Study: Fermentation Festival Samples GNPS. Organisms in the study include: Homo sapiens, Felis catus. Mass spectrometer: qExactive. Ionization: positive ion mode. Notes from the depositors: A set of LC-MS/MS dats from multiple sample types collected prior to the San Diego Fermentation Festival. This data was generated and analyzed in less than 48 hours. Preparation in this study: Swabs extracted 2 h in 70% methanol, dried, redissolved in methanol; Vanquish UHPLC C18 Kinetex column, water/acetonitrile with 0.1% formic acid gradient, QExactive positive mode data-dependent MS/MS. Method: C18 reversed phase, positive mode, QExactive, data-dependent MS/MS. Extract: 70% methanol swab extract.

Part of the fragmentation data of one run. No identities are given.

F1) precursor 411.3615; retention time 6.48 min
small, <5% at m/z 109.1038 / 133.1037 / 135.1192 / 147.1192 / 149.1350 / 171.1193 / 173.1350 / 175.1142 / 185.1323 / 197.1322 / 213.1633 / 225.1633 / 229.1583 / 239.1791.
medium, 5-25% at m/z 145.1036 / 157.1036 / 159.1193 / 199.1478 / 211.1479 / 253.1945.
large, >25% at m/z 393.3509 / 411.3611.

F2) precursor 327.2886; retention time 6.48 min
medium, 5-25% at m/z 113.0963 / 125.1325 / 133.1013 / 139.1114 / 147.1166 / 151.1482 / 161.1322 / 175.1482 / 177.1635 / 189.1635 / 191.1792 / 263.2734 / 273.2574.
large, >25% at m/z 107.0858 / 109.1015 / 111.1170 / 121.1013 / 123.1169 / 135.1168 / 137.1322 / 149.1323 / 291.2678.

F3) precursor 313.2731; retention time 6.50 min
small, <5% at m/z 107.0856 / 111.1169 / 117.0911 / 121.1012 / 125.0960 / 125.1327 / 127.1120 / 135.1170 / 139.1115 / 141.1271 / 149.1321 / 151.1479 / 169.1216 / 183.1380 / 275.2575.
medium, 5-25% at m/z 103.0756 / 123.1169 / 137.1324 / 239.2369 / 257.2472.
large, >25% at m/z 109.1013 / 313.2733.

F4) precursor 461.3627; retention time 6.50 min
medium, 5-25% at m/z 123.1170 / 133.1010 / 161.1321 / 397.3488 / 407.3298.
large, >25% at m/z 107.0858 / 109.1015 / 135.1168 / 145.1010 / 153.0909 / 159.1169 / 183.1166 / 185.1323 / 197.1320 / 199.1477 / 213.1634 / 225.1638 / 239.1790 / 285.1849 / 379.3359 / 425.3412 / 443.3545.

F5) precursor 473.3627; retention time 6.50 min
small, <5% at m/z 111.0806 / 111.1171 / 113.0236 / 119.0857 / 121.1014 / 123.1170 / 133.1014 / 135.0804 / 145.1012 / 147.1169 / 273.2214 / 285.1848 / 327.2673 / 391.3344 / 394.2847 / 409.3463.
medium, 5-25% at m/z 109.1014 / 299.1997 / 413.3337 / 419.3304 / 455.3525.
large, >25% at m/z 437.3408.

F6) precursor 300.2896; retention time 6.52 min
medium, 5-25% at m/z 123.1169 / 125.1324 / 128.1071 / 139.1115 / 142.1227 / 163.1482 / 177.1638 / 240.2684 / 265.2525.
large, >25% at m/z 100.0760 / 107.0857 / 109.1015 / 111.0805 / 111.1170 / 114.0916 / 121.1010 / 125.0963 / 135.1167 / 149.1324 / 247.2421 / 282.2784 / 300.2893.

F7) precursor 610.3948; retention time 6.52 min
small, <5% at m/z 121.1011 / 144.0707 / 149.1329 / 157.1205 / 167.0942 / 197.1323 / 239.0952 / 268.0910 / 337.3080 / 392.3791 / 528.3445.
medium, 5-25% at m/z 133.0858 / 355.0704 / 412.3642 / 509.3314.
large, >25% at m/z 411.3617 / 527.3390.

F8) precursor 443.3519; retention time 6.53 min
medium, 5-25% at m/z 105.0701 / 107.0859 / 147.1167 / 257.1894 / 407.3312.
large, >25% at m/z 109.1015 / 145.1010 / 157.1009 / 159.1167 / 171.1167 / 183.1167 / 185.1324 / 197.1322 / 199.1480 / 211.1479 / 213.1637 / 225.1634 / 239.1791 / 285.1848 / 379.3355 / 425.3455 / 443.3455.

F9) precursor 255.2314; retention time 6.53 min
medium, 5-25% at m/z 115.0754 / 125.1328 / 129.0914 / 137.1324 / 167.1432 / 181.1585 / 237.2213.
large, >25% at m/z 107.0858 / 109.1013 / 111.0808 / 111.1169 / 121.1013 / 123.1168 / 125.0963 / 135.1167 / 139.1118 / 149.1324 / 153.1275 / 163.1480 / 177.1634 / 195.1378 / 219.2104.

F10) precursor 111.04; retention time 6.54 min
large, >25% at m/z 111.0444 / 111.0806 / 111.0919.

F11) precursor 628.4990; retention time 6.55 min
small, <5% at m/z 103.0757 / 113.1324 / 125.1326 / 127.1482 / 135.1015 / 141.1635 / 197.2262 / 447.3442.
medium, 5-25% at m/z 111.1170 / 117.0911 / 131.0701 / 177.1119.
large, >25% at m/z 133.0859.

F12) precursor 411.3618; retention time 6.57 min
small, <5% at m/z 105.0702 / 107.0857 / 147.1166 / 161.1320.
medium, 5-25% at m/z 109.1013 / 123.1168 / 133.1011 / 135.1167 / 145.1009 / 157.1010 / 159.1166 / 171.1166 / 173.1322 / 175.1116 / 177.1271 / 197.1323 / 211.1479 / 225.1635 / 253.1945 / 327.0773.
large, >25% at m/z 393.3509 / 411.3613.

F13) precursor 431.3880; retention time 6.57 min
medium, 5-25% at m/z 163.1116 / 173.1324 / 187.1481 / 213.1636.
large, >25% at m/z 107.0858 / 109.1014 / 121.1012 / 123.1169 / 133.1010 / 135.1166 / 145.1009 / 147.1166 / 149.1324 / 159.1166 / 161.1322 / 199.1479 / 241.1946 / 247.2414 / 255.2103 / 287.2728 / 395.3677 / 413.3838.

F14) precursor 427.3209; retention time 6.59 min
small, <5% at m/z 107.0857 / 121.1012 / 135.1166 / 145.1010 / 159.1165 / 161.0958 / 175.1115 / 187.1113 / 191.1789 / 213.1631 / 289.1791 / 353.2824.
medium, 5-25% at m/z 109.1013 / 243.1738 / 311.2368 / 325.2520 / 339.2676 / 409.3078 / 409.3484.
large, >25% at m/z 340.2753 / 381.3142 / 427.3178.

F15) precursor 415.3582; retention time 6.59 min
medium, 5-25% at m/z 105.0700 / 107.0859 / 111.1171 / 119.0856 / 121.1013 / 123.1167 / 133.1012 / 135.1170 / 145.1010 / 147.1164 / 149.1321 / 157.1010 / 159.1167 / 161.1324 / 173.1322 / 175.1113 / 253.1943 / 271.2051.
large, >25% at m/z 109.1014 / 379.3356 / 397.3447 / 415.3598.

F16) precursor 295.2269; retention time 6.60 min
medium, 5-25% at m/z 135.0806 / 137.0958 / 137.1325 / 139.1116 / 149.1328 / 161.1322 / 221.1171.
large, >25% at m/z 101.0236 / 105.0703 / 107.0857 / 109.1013 / 111.0807 / 119.0854 / 121.1013 / 123.1173 / 125.0962 / 133.1010 / 135.1169 / 147.1165 / 151.1116 / 179.1427 / 277.2159.

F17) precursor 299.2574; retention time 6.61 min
medium, 5-25% at m/z 111.0805 / 137.1321 / 163.1481 / 165.1272 / 175.1480 / 189.1635.
large, >25% at m/z 105.0701 / 107.0858 / 109.1014 / 111.1169 / 119.0857 / 121.1013 / 123.0807 / 123.1168 / 133.1010 / 135.1168 / 137.0959 / 147.1167 / 149.1324 / 151.1117 / 161.1321 / 245.2256.

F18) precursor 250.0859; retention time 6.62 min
small, <5% at m/z 104.0496 / 147.0438 / 157.0282 / 175.0387 / 176.0616 / 177.0695 / 182.0962 / 203.0724 / 206.0963 / 222.0908.
medium, 5-25% at m/z 105.0337 / 204.0804 / 250.0857.
large, >25% at m/z 232.0753.

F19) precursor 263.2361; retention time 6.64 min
medium, 5-25% at m/z 105.0702 / 107.0858 / 119.0857 / 135.1169 / 137.0961 / 137.1324 / 149.1324 / 151.1118 / 151.1478 / 163.1479 / 165.1637 / 175.1480 / 179.1794 / 189.1638.
large, >25% at m/z 109.1015 / 121.1012 / 123.1169 / 133.1012 / 147.1167 / 161.1323 / 245.2260 / 263.2365.

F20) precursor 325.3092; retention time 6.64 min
medium, 5-25% at m/z 115.0757 / 137.1325 / 161.1331 / 167.1426 / 181.1587 / 191.1793 / 205.1953 / 219.2101.
large, >25% at m/z 107.0857 / 109.1014 / 111.0806 / 111.1170 / 121.1012 / 123.1168 / 125.0962 / 135.1167 / 139.1115 / 149.1323 / 153.1270 / 163.1478 / 177.1634 / 289.2881.

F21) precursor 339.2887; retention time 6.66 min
small, <5% at m/z 133.1019 / 153.1279 / 167.1417 / 191.0004 / 298.0702.
medium, 5-25% at m/z 111.0804 / 125.0964 / 137.1320 / 139.1118 / 163.1478 / 165.1638 / 177.1633.
large, >25% at m/z 107.0861 / 109.1013 / 111.1170 / 121.1012 / 123.1169 / 135.1167 / 149.1320 / 247.2405 / 265.2524 / 339.2883.

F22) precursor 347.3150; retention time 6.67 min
small, <5% at m/z 103.0755 / 111.1169 / 113.1326 / 121.1014 / 126.9848 / 147.1168 / 161.1325 / 163.1477 / 175.1476 / 272.8107 / 298.7364 / 303.2530.
medium, 5-25% at m/z 109.1014 / 135.1168.
large, >25% at m/z 107.0704 / 133.0858 / 151.0963.

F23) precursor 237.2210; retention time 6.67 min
small, <5% at m/z 125.1328 / 153.1262 / 165.1638 / 167.1433.
medium, 5-25% at m/z 111.0809 / 111.1173 / 113.0966 / 125.0961 / 127.1115 / 137.1324 / 139.1113 / 151.1478 / 177.1638.
large, >25% at m/z 107.0858 / 109.1014 / 121.1013 / 123.1169 / 135.1167 / 149.1324 / 163.1477 / 219.2104 / 237.2208.

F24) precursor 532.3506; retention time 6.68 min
small, <5% at m/z 107.0709 / 111.1170 / 113.1328 / 117.0912 / 167.0697 / 221.1377 / 255.0496 / 285.2775 / 313.2733.
medium, 5-25% at m/z 151.0963 / 177.1119 / 195.1224 / 435.3675.
large, >25% at m/z 133.0859 / 239.1485.

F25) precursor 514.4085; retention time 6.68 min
small, <5% at m/z 111.0807 / 112.0756 / 113.0599 / 122.0599 / 125.0596 / 133.0861 / 135.1170 / 137.0959 / 168.0652 / 185.8781 / 186.0755.
medium, 5-25% at m/z 123.0441 / 128.0706 / 141.0544 / 165.0909 / 183.1012 / 473.3566 / 478.3876.
large, >25% at m/z 140.0704 / 158.0810 / 176.0914 / 496.3983.

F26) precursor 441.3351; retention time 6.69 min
small, <5% at m/z 147.1163 / 149.1322 / 159.1164 / 173.1325 / 175.1473 / 189.1640 / 217.1944 / 381.3152.
medium, 5-25% at m/z 107.0857 / 109.1013 / 121.1011 / 123.1169 / 133.1010 / 135.1166 / 137.1322 / 285.1847 / 327.2680 / 405.3109.
large, >25% at m/z 340.2755 / 341.2834 / 423.3246 / 441.3322.

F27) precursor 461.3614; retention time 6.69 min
medium, 5-25% at m/z 107.0490 / 119.0851 / 123.1162 / 131.0851 / 149.1316 / 159.1159 / 407.3265.
large, >25% at m/z 105.0701 / 107.0859 / 109.1015 / 111.1171 / 133.1011 / 135.1161 / 145.1009 / 147.1168 / 187.1479 / 189.0909 / 285.1847 / 301.2887 / 397.3485 / 425.3412 / 443.3516.

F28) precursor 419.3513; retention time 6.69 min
medium, 5-25% at m/z 105.0705 / 107.0858 / 109.1015 / 111.1173 / 119.0858 / 121.1015 / 123.1167 / 133.1010 / 135.1167 / 143.0700 / 145.1014 / 147.1172 / 149.1326 / 159.1171 / 161.1326 / 163.1486 / 173.1328 / 187.1480 / 201.1641 / 383.3329 / 401.3425.
large, >25% at m/z 291.2677.

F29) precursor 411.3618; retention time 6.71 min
medium, 5-25% at m/z 107.0858 / 121.1014 / 123.1169 / 131.0855 / 133.1012 / 149.1325 / 161.1322 / 171.1164 / 185.1322 / 187.1480 / 369.3138.
large, >25% at m/z 109.1014 / 135.1167 / 145.1011 / 147.1164 / 157.1010 / 159.1167 / 173.1323 / 175.1116 / 253.1945 / 393.3523 / 411.3640.

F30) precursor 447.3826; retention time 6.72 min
medium, 5-25% at m/z 107.0857 / 111.1170 / 121.1013 / 123.1169 / 133.1012 / 135.1167 / 145.1009 / 149.1324 / 161.1322 / 171.1166 / 173.1321 / 175.1116 / 185.1325 / 201.1635 / 211.1476 / 253.1941.
large, >25% at m/z 109.1013 / 147.1167 / 157.1011 / 159.1167 / 393.3510 / 411.3621.

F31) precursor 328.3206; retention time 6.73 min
small, <5% at m/z 110.1045 / 111.1171 / 124.1208 / 137.1322.
medium, 5-25% at m/z 109.1015 / 123.1171 / 328.3209.
large, >25% at m/z 310.3091 / 311.2939.

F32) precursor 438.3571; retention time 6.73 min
medium, 5-25% at m/z 107.0859 / 109.1017 / 111.1173 / 121.1015 / 123.1171 / 125.0958 / 133.0856 / 149.1327 / 163.1481 / 177.1635 / 181.1218 / 191.1797 / 205.1939 / 207.1379 / 219.2115 / 221.1521 / 375.3255 / 385.3091.
large, >25% at m/z 135.1167 / 235.1688 / 275.2729 / 403.3218.

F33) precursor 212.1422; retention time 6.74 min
small, <5% at m/z 160.1846.
large, >25% at m/z 120.0812 / 181.1007 / 212.1429.

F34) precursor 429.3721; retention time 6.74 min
medium, 5-25% at m/z 107.0857 / 111.1171 / 121.1012 / 123.1169 / 133.1011 / 135.1167 / 145.1009 / 147.1166 / 149.1323 / 157.1011 / 161.1322 / 171.1164 / 173.1323 / 189.1272 / 239.1788 / 253.1945 / 271.2051.
large, >25% at m/z 109.1014 / 159.1166 / 175.1116 / 393.3511 / 411.3624.

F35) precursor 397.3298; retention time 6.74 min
medium, 5-25% at m/z 105.0701 / 111.0805 / 119.0857 / 121.1012 / 123.1168 / 133.1011 / 135.0802 / 135.1172 / 147.1168 / 149.1324 / 153.0907 / 159.1167 / 161.1321 / 175.1481 / 203.1803 / 249.2201 / 263.2368.
large, >25% at m/z 107.0856 / 109.1014 / 125.0961 / 361.3096 / 379.3194.

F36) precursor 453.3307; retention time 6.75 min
small, <5% at m/z 103.0754 / 107.0855 / 109.1013 / 121.1009 / 123.1166 / 135.0800 / 135.1163 / 141.1270 / 187.1117 / 215.1424 / 277.2152 / 339.2677 / 399.3257 / 407.3318 / 411.3273.
medium, 5-25% at m/z 321.2778 / 325.2516 / 417.3362 / 435.3470 / 453.3359.
large, >25% at m/z 340.2755 / 389.3407.

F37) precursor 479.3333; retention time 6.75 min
small, <5% at m/z 109.1013 / 111.1173 / 123.1166 / 135.1170 / 145.1007 / 173.1319 / 235.1300 / 397.3503 / 401.3394.
medium, 5-25% at m/z 133.0863 / 183.0989 / 283.2625 / 301.2893 / 337.2358 / 425.3410 / 447.3475.
large, >25% at m/z 123.0781 / 167.0677 / 207.0990 / 221.1147 / 443.3523 / 479.3401.

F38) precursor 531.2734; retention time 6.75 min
small, <5% at m/z 105.0702 / 105.9724 / 109.1013 / 200.9276 / 233.1147 / 263.1266 / 277.2160 / 381.9566 / 385.2747.
medium, 5-25% at m/z 133.0647 / 278.2200 / 321.2390.
large, >25% at m/z 119.0857.

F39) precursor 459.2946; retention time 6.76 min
small, <5% at m/z 109.0285 / 109.1012 / 121.1010 / 125.0229 / 181.0124 / 251.1628 / 447.3483.
medium, 5-25% at m/z 153.0180 / 171.0286 / 217.0340.
large, >25% at m/z 127.0389 / 199.0235.

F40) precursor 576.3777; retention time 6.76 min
small, <5% at m/z 113.1326 / 117.0912 / 130.0373 / 151.0959 / 171.1016 / 195.1228 / 285.2783 / 349.8383 / 447.3464 / 479.3984.
medium, 5-25% at m/z 239.1491 / 283.1747.
large, >25% at m/z 133.0858 / 177.1119.

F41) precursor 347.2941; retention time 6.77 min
medium, 5-25% at m/z 111.1167 / 179.1424 / 319.2992.
large, >25% at m/z 103.0759 / 105.0699 / 107.0857 / 109.1014 / 119.0856 / 121.1011 / 123.1168 / 133.1010 / 135.1167 / 147.1167 / 149.1321 / 161.1322 / 163.1476 / 165.1277 / 175.1481 / 189.1636 / 203.1793 / 217.1950 / 301.2885.

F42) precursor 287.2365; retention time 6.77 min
small, <5% at m/z 107.0858 / 111.1166 / 123.1172 / 133.1011 / 137.1321 / 147.1169 / 149.0956 / 159.1169 / 161.1325 / 163.1480 / 191.1429 / 205.1580 / 219.1714 / 229.1575 / 231.2113.
medium, 5-25% at m/z 149.1320 / 259.2410 / 269.2257.
large, >25% at m/z 177.1270 / 287.2363.

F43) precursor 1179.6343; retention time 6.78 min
small, <5% at m/z 179.0678 / 369.1081 / 397.0998 / 425.1686 / 427.1856 / 453.1655 / 501.2584.
medium, 5-25% at m/z 259.0336 / 443.1790 / 471.1743 / 527.2369 / 545.2474.
large, >25% at m/z 315.0961 / 499.2423 / 601.3103.

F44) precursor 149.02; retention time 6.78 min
small, <5% at m/z 107.0856 / 111.0444 / 121.1013 / 131.0491 / 131.0858.
medium, 5-25% at m/z 121.0285.
large, >25% at m/z 105.0337 / 149.0232.

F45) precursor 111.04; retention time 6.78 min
large, >25% at m/z 102.9567.

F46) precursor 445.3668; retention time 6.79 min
medium, 5-25% at m/z 107.0857 / 111.1170 / 121.1013 / 123.1169 / 135.1165 / 139.0024 / 147.1165 / 157.0129 / 159.1169 / 173.0959 / 185.0078 / 203.0184 / 247.2420 / 269.1896 / 391.3349.
large, >25% at m/z 109.1014 / 135.0803 / 175.1116 / 191.1063 / 287.2000 / 409.3458 / 427.3565.

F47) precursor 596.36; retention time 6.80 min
small, <5% at m/z 133.0856 / 134.9849 / 152.9946 / 162.9790 / 198.9988 / 216.9894 / 275.0673 / 291.0619 / 293.1137 / 337.0667 / 347.1252 / 381.3510 / 393.1316 / 447.3449 / 449.1918.
medium, 5-25% at m/z 219.0057 / 234.9998 / 237.0522 / 244.9835 / 319.0569.
large, >25% at m/z 180.9894 / 262.9947.

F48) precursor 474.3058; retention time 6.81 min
small, <5% at m/z 105.0700 / 107.0856 / 121.1015 / 125.0965 / 133.0861 / 133.1009 / 135.1165 / 150.0636 / 175.0971 / 178.9966 / 187.0237 / 253.0704 / 271.0825 / 400.2702.
medium, 5-25% at m/z 109.1013 / 149.0594 / 151.0022 / 215.0186 / 225.0752 / 281.1373.
large, >25% at m/z 169.0130 / 197.0079.

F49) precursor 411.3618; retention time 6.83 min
medium, 5-25% at m/z 105.0700 / 107.0858 / 119.0857 / 123.1168 / 137.1323 / 145.1009 / 149.1323 / 161.1324 / 171.1167 / 173.1322 / 201.1635 / 211.1477 / 253.1946.
large, >25% at m/z 109.1014 / 121.1012 / 133.1011 / 135.1168 / 147.1166 / 157.1010 / 159.1166 / 393.3515 / 411.3651.

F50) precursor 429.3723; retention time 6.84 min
medium, 5-25% at m/z 107.0857 / 109.1013 / 121.1012 / 123.1168 / 135.1167 / 145.1009 / 147.1166 / 149.1323 / 157.1009 / 159.1166 / 161.1322 / 173.1323 / 175.1115 / 253.1944 / 271.2044 / 281.2257 / 295.2413 / 299.2357 / 313.2515.
large, >25% at m/z 393.3509 / 411.3615 / 429.3725.

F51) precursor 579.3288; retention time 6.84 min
small, <5% at m/z 101.0235 / 134.9842 / 188.9947 / 191.0101 / 198.9990 / 247.0725 / 275.0668 / 337.0671 / 447.3450.
medium, 5-25% at m/z 152.9945 / 162.9784 / 216.9886 / 219.0050 / 237.0518 / 244.9842 / 291.0623 / 319.0569.
large, >25% at m/z 180.9893 / 234.9998 / 262.9946.

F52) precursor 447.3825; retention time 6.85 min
medium, 5-25% at m/z 107.0857 / 123.1168 / 133.1010 / 135.1168 / 145.1010 / 147.1167 / 149.1323 / 157.1011 / 159.1165 / 161.1323 / 175.1117 / 185.1322 / 201.1635 / 239.1783 / 253.1944 / 295.2419 / 383.3680 / 429.3789.
large, >25% at m/z 109.1014 / 121.1012 / 393.3510 / 411.3625.

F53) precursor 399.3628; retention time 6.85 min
medium, 5-25% at m/z 105.0701 / 107.0858 / 109.1014 / 121.1012 / 133.1010 / 135.1167 / 145.1010 / 147.1166 / 149.1322 / 161.1321 / 173.1322 / 187.1478 / 199.1478 / 201.1636 / 215.1791 / 241.1943 / 255.2099 / 381.3200.
large, >25% at m/z 159.1166 / 213.1634 / 381.3515 / 399.3618.

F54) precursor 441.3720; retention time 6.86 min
large, >25% at m/z 107.0857 / 109.1013 / 119.0857 / 121.1011 / 123.1169 / 133.1009 / 135.1166 / 137.1325 / 147.1167 / 149.1325 / 159.1161 / 161.1327 / 175.1478 / 177.1638 / 189.1640 / 191.1796 / 215.1794 / 221.1894 / 405.3518 / 423.3226 / 423.3630 / 441.3719.

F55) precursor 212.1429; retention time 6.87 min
small, <5% at m/z 150.0621 / 207.2015.
medium, 5-25% at m/z 120.0810.
large, >25% at m/z 181.1010 / 212.1433.

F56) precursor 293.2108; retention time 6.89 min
small, <5% at m/z 119.0857 / 123.0805 / 187.1120.
medium, 5-25% at m/z 105.0701 / 109.1013 / 111.0807 / 121.1011 / 125.0961 / 133.1009 / 137.0956 / 145.1013 / 149.0960 / 159.1167 / 165.1272 / 177.1266 / 205.1218 / 247.2055 / 275.1996.
large, >25% at m/z 151.1116 / 163.1116 / 223.1325 / 293.2106.

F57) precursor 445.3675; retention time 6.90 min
medium, 5-25% at m/z 107.0858 / 111.1170 / 121.1012 / 123.1169 / 147.1166 / 149.1322 / 159.1165 / 161.1321 / 163.1478 / 173.0961 / 191.1062 / 275.2726 / 367.3356.
large, >25% at m/z 109.1013 / 133.1011 / 135.1167 / 145.1010 / 381.3513 / 385.3463 / 409.3463 / 427.3570 / 445.3711.

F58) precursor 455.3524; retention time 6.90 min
small, <5% at m/z 107.0858 / 161.1323 / 163.1478 / 269.2258 / 339.3047 / 369.3150.
medium, 5-25% at m/z 109.1015 / 119.0855 / 121.1013 / 123.1169 / 133.1011 / 135.1168 / 137.1325 / 147.1167 / 149.1323 / 191.1430 / 299.2009 / 341.2838 / 395.3321 / 419.3302.
large, >25% at m/z 437.3408 / 455.3487.

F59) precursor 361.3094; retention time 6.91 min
medium, 5-25% at m/z 137.1324 / 153.0908.
large, >25% at m/z 105.0702 / 107.0858 / 109.1014 / 111.1171 / 119.0855 / 121.1013 / 123.1168 / 133.1011 / 135.1167 / 147.1166 / 149.1324 / 161.1322 / 163.1480 / 175.1479 / 177.1635 / 189.1633 / 203.1792 / 221.1533 / 301.2878 / 333.2477.

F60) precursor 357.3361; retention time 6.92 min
medium, 5-25% at m/z 115.0756 / 137.1324 / 181.1587 / 205.1949 / 219.2108 / 321.3145.
large, >25% at m/z 107.0858 / 109.1014 / 111.0806 / 111.1171 / 121.1012 / 123.1169 / 125.0961 / 135.1167 / 139.1115 / 149.1323 / 153.1272 / 163.1479 / 167.1427 / 177.1634 / 191.1791 / 303.3038.

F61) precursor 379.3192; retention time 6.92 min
large, >25% at m/z 107.0858 / 109.1014 / 111.1171 / 119.0858 / 121.1012 / 123.1168 / 133.1009 / 135.1166 / 137.1326 / 147.1167 / 149.1324 / 157.1010 / 159.1169 / 161.1323 / 163.1479 / 175.1481 / 177.1636 / 189.1637 / 203.1792 / 221.1534 / 301.2889 / 361.3102.

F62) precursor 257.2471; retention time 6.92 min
medium, 5-25% at m/z 101.0602 / 107.0856 / 109.1013 / 111.0805 / 111.1171 / 121.1012 / 123.1167 / 125.0962 / 131.1066 / 135.1165 / 139.1109 / 140.0679 / 145.1220 / 149.1326 / 153.1269 / 159.1378 / 163.1480 / 173.1535 / 201.1842.
large, >25% at m/z 103.0756 / 117.0911 / 257.2459.

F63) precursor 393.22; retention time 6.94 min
small, <5% at m/z 109.1012 / 149.0232 / 150.0264 / 151.0293 / 157.1011 / 159.1163 / 257.0824 / 277.1092 / 325.1458 / 365.1980.
medium, 5-25% at m/z 307.1349 / 311.1658.
large, >25% at m/z 309.1505 / 327.1611 / 329.1767 / 347.1873.
